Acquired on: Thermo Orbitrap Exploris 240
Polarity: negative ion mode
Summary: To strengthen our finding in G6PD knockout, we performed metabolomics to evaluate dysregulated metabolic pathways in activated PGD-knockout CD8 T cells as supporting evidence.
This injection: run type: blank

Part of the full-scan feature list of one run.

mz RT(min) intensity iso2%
201.855 3.13 4.9e3 -
114.980 3.16 6.7e3 -
203.853 3.16 4.2e3 -
304.924 3.16 4.1e3 -
115.001 3.16 4.0e3 -
239.077 3.16 3.5e3 -
275.114 3.16 3.3e3 -
215.129 3.16 3.1e3 -
206.976 3.19 4.2e4 -
208.973 3.19 2.6e4 -
392.880 3.19 1.1e4 -
243.160 3.19 3.9e3 -
221.067 3.19 3.8e3 -
344.914 3.19 3.7e3 -
180.952 3.21 2.5e4 -
138.999 3.21 9.9e3 -
289.891 3.21 9.6e3 -
313.910 3.21 9.1e3 -
223.919 3.21 7.7e3 -
178.929 3.21 5.3e3 -
379.880 3.21 5.2e3 -
198.938 3.21 4.6e3 -
498.845 3.21 4.0e3 -
247.938 3.21 3.1e3 -
116.899 3.24 6.9e3 -
329.884 3.24 6.7e3 -
262.913 3.27 1.6e4 -
440.860 3.27 1.4e4 -
506.832 3.27 9.1e3 -
417.817 3.27 5.0e3 -
328.885 3.27 4.9e3 -
76.012 3.27 3.9e3 -
200.937 3.27 3.4e3 -
200.956 3.29 1.9e4 -
311.854 3.29 1.2e4 -
202.955 3.29 1.2e4 -
264.910 3.29 8.6e3 -
196.941 3.29 8.0e3 -
156.948 3.29 8.0e3 -
132.944 3.29 7.2e3 -
266.909 3.29 6.2e3 -
133.087 3.29 6.1e3 -
242.883 3.29 5.2e3 -
368.876 3.29 5.1e3 -
158.945 3.29 4.7e3 -
392.837 3.29 4.5e3 -
149.061 3.32 7.3e4 -
198.959 3.32 3.9e4 -
135.045 3.32 2.7e4 -
297.135 3.32 2.0e4 -
306.860 3.32 1.3e4 -
346.850 3.32 5.8e3 -
167.033 3.32 5.1e3 -
200.895 3.32 4.8e3 -
330.882 3.32 4.8e3 -
304.918 3.32 3.5e3 -
312.902 3.32 3.5e3 -
127.076 3.32 3.5e3 -
197.082 3.32 3.4e3 -
313.130 3.35 4.2e4 -
245.882 3.35 1.5e4 -
240.888 3.35 1.4e4 -
432.873 3.35 7.3e3 -
412.823 3.35 4.1e3 -
140.966 3.35 3.9e3 -
353.843 3.35 3.7e3 -
361.875 3.35 3.0e3 -
139.918 3.37 2.8e4 -
347.884 3.37 7.7e3 -
408.854 3.37 5.7e3 -
134.923 3.37 5.1e3 -
356.903 3.37 4.5e3 -
370.873 3.37 3.1e3 -
141.916 3.40 1.2e4 -
244.962 3.40 4.4e3 -
367.881 3.40 4.2e3 -
263.932 3.40 3.5e3 -
144.067 3.40 3.4e3 -
422.842 3.40 3.3e3 -
355.871 3.43 7.6e3 -
222.920 3.43 3.7e3 -
130.051 3.46 3.6e3 -
522.806 3.49 5.3e3 -
302.940 3.49 4.0e3 -
223.900 3.49 3.7e3 -
106.041 3.51 4.9e3 -
485.068 3.51 3.0e3 -
326.867 3.54 5.8e3 -
268.963 3.54 3.6e3 -
356.840 3.54 3.3e3 -
335.900 3.54 3.1e3 -
118.934 3.57 1.1e4 -
246.904 3.57 5.9e3 -
167.953 3.57 4.8e3 -
322.834 3.57 3.5e3 -
333.891 3.59 6.3e3 -
141.020 3.59 5.3e3 -
368.819 3.59 5.1e3 -
188.945 3.59 3.8e3 -
380.861 3.59 3.3e3 -
